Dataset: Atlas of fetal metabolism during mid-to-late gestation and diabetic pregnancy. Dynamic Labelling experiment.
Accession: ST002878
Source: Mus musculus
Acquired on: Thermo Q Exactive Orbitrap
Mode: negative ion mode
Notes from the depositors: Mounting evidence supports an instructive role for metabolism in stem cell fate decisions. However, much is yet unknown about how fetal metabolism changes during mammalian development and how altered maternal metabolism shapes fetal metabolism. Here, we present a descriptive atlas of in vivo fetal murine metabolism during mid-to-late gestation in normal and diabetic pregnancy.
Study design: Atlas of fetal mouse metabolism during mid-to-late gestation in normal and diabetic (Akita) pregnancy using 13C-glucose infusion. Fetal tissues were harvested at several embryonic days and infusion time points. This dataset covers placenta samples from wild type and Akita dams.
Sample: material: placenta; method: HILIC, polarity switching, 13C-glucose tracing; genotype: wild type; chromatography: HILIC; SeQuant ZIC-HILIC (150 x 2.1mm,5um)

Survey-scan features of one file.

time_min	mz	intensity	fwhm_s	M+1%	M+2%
7.87	192.0689	7.2e4	13	-	-
7.87	136.9901	5.7e4	29	-	-
7.87	268.0125	4.3e4	32	-	-
7.87	421.1565	3.9e4	19	-	-
7.87	253.0493	2.3e4	23	-	-
7.87	243.0865	1.5e4	32	-	-
7.93	451.0852	2.3e5	13	-	-
7.93	405.0645	2.0e5	12	-	-
7.93	152.0009	1.1e5	19	-	-
7.93	140.0107	1.0e5	13	-	-
7.93	208.0193	9.6e4	19	-	-
7.93	335.0741	8.7e4	16	-	-
7.93	152.9944	8.0e4	16	-	-
7.93	318.0216	7.9e4	13	-	-
7.93	395.9983	7.7e4	13	-	-
7.93	295.0926	7.0e4	13	-	-
7.93	302.0985	6.6e4	13	-	-
7.93	184.0005	6.2e4	19	-	-
7.93	128.0390	6.0e4	12	-	-
7.93	388.0128	5.5e4	13	-	-
7.93	328.0574	5.3e4	19	-	-
7.93	320.0104	4.5e4	16	-	-
7.93	183.9697	3.9e4	16	-	-
7.93	379.1144	3.7e4	16	-	-
7.93	465.9895	3.4e4	13	-	-
7.93	245.9703	3.4e4	16	-	-
7.93	126.0547	3.3e4	51	-	-
7.93	100.0391	3.0e4	32	-	-
7.93	278.0510	3.0e4	13	-	-
7.93	173.0551	2.6e4	19	-	-
7.93	335.1086	2.6e4	22	-	-
7.93	315.0405	2.5e4	41	-	-
7.93	172.9915	2.5e4	32	-	-
7.93	329.1231	2.2e4	41	-	-
7.93	152.0702	2.0e4	41	-	-
7.98	556.1630	2.1e5	16	26	-
7.98	204.0503	1.8e5	16	-	-
7.98	425.1356	1.4e5	16	-	-
7.98	318.0902	1.3e5	16	-	-
7.98	359.0437	1.2e5	16	29	-
